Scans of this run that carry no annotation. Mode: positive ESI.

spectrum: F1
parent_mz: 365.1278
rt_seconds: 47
mz_array: [185.8677, 205.9096, 238.1434, 240.9775, 242.0167, 244.8582, 309.0410, 324.2588, 344.0822]
intensity_array: [579, 879, 280, 839, 679, 619, 679, 999, 799]

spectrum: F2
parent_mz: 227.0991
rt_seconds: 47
mz_array: [100.9592, 105.9305, 117.9590, 120.0783, 140.9936, 145.9258, 163.9337, 181.0557, 186.9547, 211.1462, 225.1059]
intensity_array: [254, 319, 401, 172, 336, 279, 467, 279, 761, 287, 999]

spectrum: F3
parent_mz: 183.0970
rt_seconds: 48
mz_array: [97.9706, 113.9628, 119.0520, 125.0611, 139.9638, 140.9522, 141.9581, 143.9525, 159.9695, 160.9720, 164.0675, 181.0410, 183.0957]
intensity_array: [421, 396, 471, 281, 388, 223, 660, 322, 396, 503, 297, 256, 999]

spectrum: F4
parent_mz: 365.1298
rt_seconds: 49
mz_array: [125.1480, 164.8537, 207.0639, 210.9975, 215.0411, 233.0800, 246.0669, 283.0202, 302.1475, 323.1620, 341.2296]
intensity_array: [122, 122, 877, 693, 999, 816, 938, 754, 999, 734, 571]

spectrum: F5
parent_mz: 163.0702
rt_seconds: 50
mz_array: [102.1031, 105.0347, 120.0798, 144.0002, 161.0604]
intensity_array: [100, 423, 999, 361, 284]

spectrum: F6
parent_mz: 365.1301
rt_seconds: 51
mz_array: [120.0792, 135.1598, 183.0954, 218.2665, 251.9525, 264.8387, 267.1304, 307.2649, 331.1827, 341.1411, 361.0769, 361.8792, 363.1866]
intensity_array: [718, 999, 578, 893, 578, 368, 736, 578, 683, 806, 473, 210, 403]

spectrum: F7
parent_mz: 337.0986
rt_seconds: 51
mz_array: [151.0979, 241.2513, 249.9440, 273.0212, 305.0048, 323.6665, 335.1644]
intensity_array: [697, 377, 170, 886, 547, 113, 999]

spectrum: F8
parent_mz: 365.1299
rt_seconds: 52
mz_array: [112.9601, 168.9213, 258.9542, 363.1630, 363.2437, 365.1348]
intensity_array: [150, 121, 97, 175, 141, 999]

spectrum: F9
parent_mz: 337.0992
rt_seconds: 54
mz_array: [124.0061, 125.0967, 149.0571, 179.9153, 213.9159, 218.8639, 227.0572, 229.8520, 249.0921, 290.9979, 311.0656, 314.8578, 321.3040, 335.1426, 335.2301]
intensity_array: [728, 749, 500, 937, 624, 999, 833, 583, 895, 812, 728, 562, 749, 812, 666]

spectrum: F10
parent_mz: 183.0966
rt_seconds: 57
mz_array: [96.8685, 97.9686, 99.9426, 113.9628, 114.9530, 115.9645, 117.9664, 125.0589, 139.0775, 141.9582, 143.9596, 151.0392, 156.1356, 157.1465, 159.8854, 159.9667, 181.0838, 183.0997]
intensity_array: [477, 358, 321, 358, 229, 431, 247, 348, 440, 999, 238, 293, 293, 367, 367, 339, 715, 752]

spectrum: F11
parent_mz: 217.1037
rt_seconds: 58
mz_array: [123.0790, 165.0043, 176.9428, 182.8934, 197.1077, 217.1035]
intensity_array: [379, 276, 362, 52, 258, 999]

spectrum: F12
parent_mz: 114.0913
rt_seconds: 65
mz_array: [106.9903, 108.1409, 114.0914]
intensity_array: [276, 159, 999]

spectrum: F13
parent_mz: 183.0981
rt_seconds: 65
mz_array: [79.0622, 97.9766, 98.0041, 113.9629, 124.0438, 140.0510, 141.9602, 142.0556, 142.9620, 143.9577, 144.0010, 156.1402, 159.9677, 165.0864, 167.1051, 181.0705, 183.0996]
intensity_array: [174, 303, 386, 295, 303, 356, 818, 333, 310, 409, 288, 288, 295, 265, 696, 227, 999]

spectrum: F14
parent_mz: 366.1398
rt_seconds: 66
mz_array: [109.1097, 161.0379, 163.8613, 175.1659, 179.0063, 200.8506, 208.1539, 210.7926, 215.0589, 223.0862, 229.2130, 233.0894, 233.8497, 262.7057, 262.9703, 267.2773, 272.1838, 272.9987, 273.0218, 276.7374, 306.2372, 308.8410, 319.1924, 322.9728, 329.9891, 331.7377, 363.2821, 366.1414]
intensity_array: [355, 281, 338, 256, 371, 256, 289, 314, 380, 281, 297, 256, 314, 248, 231, 314, 190, 322, 132, 305, 322, 182, 132, 363, 396, 264, 223, 999]

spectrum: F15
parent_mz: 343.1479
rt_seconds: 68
mz_array: [105.0301, 105.9725, 106.0381, 106.1140, 163.0737, 177.0466, 183.0959, 225.8118, 261.1179, 284.2777, 297.1111, 341.3074]
intensity_array: [999, 228, 315, 370, 362, 47, 393, 260, 165, 315, 236, 275]

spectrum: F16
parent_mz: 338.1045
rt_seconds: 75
mz_array: [95.0845, 136.9871, 181.1349, 183.0903, 224.0950, 249.9821, 281.0850, 290.9030, 299.9444, 301.1866, 320.2242, 321.9289]
intensity_array: [508, 458, 999, 589, 786, 524, 262, 409, 262, 262, 360, 360]

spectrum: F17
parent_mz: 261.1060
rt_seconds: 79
mz_array: [98.0790, 99.0473, 102.0468, 148.9916, 181.9984, 183.0875, 184.1609, 207.1155, 247.0484]
intensity_array: [535, 820, 945, 803, 910, 999, 535, 892, 660]

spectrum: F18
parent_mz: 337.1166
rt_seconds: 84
mz_array: [98.0318, 105.0097, 142.0818, 150.9612, 177.9109, 184.9615, 200.8535, 223.0797, 241.8611, 257.2406, 289.1046, 297.0355, 311.0029, 335.2197]
intensity_array: [999, 557, 634, 788, 423, 903, 615, 980, 461, 634, 903, 673, 730, 692]

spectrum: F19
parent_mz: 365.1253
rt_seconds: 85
mz_array: [115.0083, 146.9769, 179.0645, 188.0705, 195.7909, 207.9840, 223.0322, 244.1067, 252.0913, 262.0280, 265.1074, 280.9777, 283.0734, 290.9364, 292.8203, 298.1231, 330.9181, 333.0977, 339.9178, 341.0931, 350.0282, 352.1427, 357.4324]
intensity_array: [914, 660, 644, 542, 610, 389, 660, 626, 745, 644, 626, 796, 660, 423, 593, 491, 999, 559, 254, 491, 491, 677, 440]

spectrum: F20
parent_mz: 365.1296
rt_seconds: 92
mz_array: [78.8712, 116.8449, 123.0239, 201.1465, 205.0979, 207.1010, 217.1212, 233.0798, 251.0497, 254.9182, 256.1208, 264.2495, 283.1305, 299.2103, 321.9785, 335.6601, 346.8926, 363.2852]
intensity_array: [571, 767, 642, 357, 678, 428, 749, 785, 999, 821, 589, 535, 571, 678, 410, 625, 428, 571]

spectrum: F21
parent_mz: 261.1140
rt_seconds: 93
mz_array: [151.0490, 164.1822, 190.9669, 243.1376, 259.0437]
intensity_array: [999, 634, 926, 366, 877]

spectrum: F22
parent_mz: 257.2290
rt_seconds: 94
mz_array: [139.1079, 154.0974, 178.9101, 183.9123, 195.0565, 195.1732, 198.0366, 199.0153, 223.1274, 228.9685, 237.0712, 239.1503, 239.1936, 255.1088, 255.2742]
intensity_array: [879, 500, 700, 460, 999, 640, 580, 779, 819, 959, 380, 700, 800, 659, 779]

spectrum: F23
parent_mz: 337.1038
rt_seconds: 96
mz_array: [182.2108, 183.1065, 190.1403, 225.1123, 234.9101, 239.1849, 274.8698, 277.7415, 279.1597, 286.1499, 295.2065, 303.1312, 313.0103, 320.8872, 325.8478, 335.1759, 335.2233, 337.1044]
intensity_array: [136, 116, 98, 72, 82, 92, 105, 44, 108, 72, 100, 82, 141, 72, 103, 82, 72, 999]

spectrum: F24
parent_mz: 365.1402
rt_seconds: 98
mz_array: [194.0297, 254.8677, 257.0043, 277.0916, 329.1615, 345.0421, 360.3479, 365.1367]
intensity_array: [136, 69, 57, 104, 62, 101, 136, 999]

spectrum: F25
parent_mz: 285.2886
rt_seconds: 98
mz_array: [81.0730, 98.9760, 141.1178, 144.0099, 154.0903, 195.0290, 218.7611, 219.2058, 244.9974, 263.0025, 265.2635, 266.2532]
intensity_array: [835, 454, 345, 563, 545, 872, 636, 654, 490, 581, 999, 599]

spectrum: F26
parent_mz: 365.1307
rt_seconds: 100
mz_array: [107.0487, 178.9369, 181.0785, 205.0867, 205.1095, 208.9757, 209.0793, 215.0645, 243.0912, 244.0666, 244.1008, 247.1171, 249.1455, 251.9400, 259.0630, 267.2639, 283.1441, 302.9576, 315.9324, 325.9767, 327.0737, 329.2587, 336.2184, 338.8696, 340.9759, 349.2731, 356.2636]
intensity_array: [509, 872, 636, 581, 890, 745, 854, 581, 490, 926, 817, 600, 636, 600, 672, 799, 600, 999, 581, 509, 926, 690, 509, 981, 636, 490, 672]

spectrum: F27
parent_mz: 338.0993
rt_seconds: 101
mz_array: [204.0277, 234.0716, 243.0570, 288.9981, 335.0006, 336.1892]
intensity_array: [943, 999, 610, 740, 277, 610]

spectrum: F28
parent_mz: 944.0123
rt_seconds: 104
mz_array: [270.7041, 272.1929, 273.7121, 337.0981, 528.2455, 562.9650, 579.8928, 630.6805, 683.7404, 706.1544, 733.9683, 739.4137, 755.8488, 759.4426, 771.2424, 789.1490, 854.0712, 891.0380, 923.9598]
intensity_array: [369, 130, 760, 304, 869, 847, 239, 847, 803, 282, 999, 739, 565, 999, 434, 174, 630, 977, 630]

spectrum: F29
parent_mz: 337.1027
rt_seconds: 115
mz_array: [95.0864, 122.8542, 188.8935, 223.0981, 225.1063, 275.1503, 301.1626, 321.1046, 331.8354, 335.1467, 337.1000]
intensity_array: [204, 74, 126, 169, 156, 96, 191, 165, 26, 204, 999]

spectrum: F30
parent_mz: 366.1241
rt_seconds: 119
mz_array: [105.0727, 122.1139, 183.0900, 185.1263, 196.0335, 236.9794, 339.2102, 347.2672, 355.7677, 364.1773]
intensity_array: [933, 999, 912, 955, 391, 347, 673, 239, 760, 456]

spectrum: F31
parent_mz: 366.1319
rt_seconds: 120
mz_array: [197.0885, 295.0935, 303.9945, 305.0330, 307.1641, 361.0811, 362.8647]
intensity_array: [859, 813, 790, 581, 674, 372, 999]

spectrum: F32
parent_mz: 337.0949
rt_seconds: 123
mz_array: [177.1042, 183.1033, 203.1044, 206.0566, 217.1385, 219.0285, 223.1064, 225.0698, 225.1146, 245.0746, 257.0706, 263.0793, 267.1593, 278.1090, 278.2152, 280.2274, 289.9221, 290.0959, 311.0792, 313.0869, 325.9834, 335.2004]
intensity_array: [803, 250, 821, 268, 767, 999, 607, 607, 446, 714, 803, 714, 517, 553, 607, 339, 945, 928, 607, 607, 767, 553]

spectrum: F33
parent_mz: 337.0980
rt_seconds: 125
mz_array: [99.8748, 105.0298, 105.0706, 145.0049, 197.1719, 203.2577, 211.8683, 223.0975, 243.9512, 245.0654, 260.8662, 262.0860, 264.1652, 291.9184, 305.3801, 317.1785, 321.3251, 335.2042]
intensity_array: [97, 596, 709, 548, 258, 612, 596, 725, 628, 193, 97, 628, 548, 354, 999, 548, 435, 644]

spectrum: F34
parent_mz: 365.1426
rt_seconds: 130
mz_array: [143.1106, 200.8953, 223.1452, 225.9068, 277.8836, 307.1497, 321.0398, 338.1295, 359.9808]
intensity_array: [442, 691, 576, 346, 423, 576, 999, 711, 653]

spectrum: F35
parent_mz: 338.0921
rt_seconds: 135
mz_array: [149.0347, 163.1097, 185.0769, 198.9501, 212.2533, 245.0617, 250.0030, 270.1045, 278.2180, 296.1359, 321.3207, 323.1464, 325.0132, 334.0783, 336.1767, 336.3084]
intensity_array: [624, 571, 446, 107, 821, 321, 821, 268, 607, 482, 999, 500, 428, 178, 642, 767]

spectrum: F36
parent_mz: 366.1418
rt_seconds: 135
mz_array: [170.0322, 182.1319, 293.8353, 304.1007, 341.2356, 343.0838, 347.3031, 366.1374]
intensity_array: [337, 212, 450, 474, 412, 487, 112, 999]

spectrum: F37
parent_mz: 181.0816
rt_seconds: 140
mz_array: [76.9929, 97.9686, 98.9303, 122.0347, 125.0521, 141.9565, 156.1375, 159.9662, 161.0527, 163.1483, 164.9455, 165.0964, 181.0789]
intensity_array: [345, 281, 218, 354, 336, 999, 545, 336, 363, 472, 400, 291, 409]

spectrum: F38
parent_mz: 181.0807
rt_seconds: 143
mz_array: [97.9704, 113.9646, 117.0686, 130.8922, 130.9628, 132.0240, 137.0986, 140.9472, 141.9599, 154.1417, 156.1348, 156.9417, 159.9671, 165.0860]
intensity_array: [978, 446, 414, 276, 457, 234, 489, 425, 542, 457, 393, 563, 999, 383]

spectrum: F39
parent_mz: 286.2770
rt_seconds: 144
mz_array: [91.0522, 109.0657, 181.8074, 196.8002, 199.0656, 229.1248, 241.1025, 246.0757, 247.0258, 265.0197]
intensity_array: [565, 264, 189, 754, 754, 320, 773, 999, 773, 207]

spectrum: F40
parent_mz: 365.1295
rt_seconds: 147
mz_array: [110.0118, 152.0538, 201.1102, 245.0442, 279.9417, 328.7861, 342.4259, 345.1013, 345.2530, 362.4252, 363.1910]
intensity_array: [357, 999, 143, 571, 642, 880, 904, 904, 904, 714, 856]

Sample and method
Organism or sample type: Homo sapiens
Mass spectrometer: maXis
Extract: ethanol-water (1:1)
Method: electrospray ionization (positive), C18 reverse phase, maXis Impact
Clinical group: healthy
Material: skin swab
Data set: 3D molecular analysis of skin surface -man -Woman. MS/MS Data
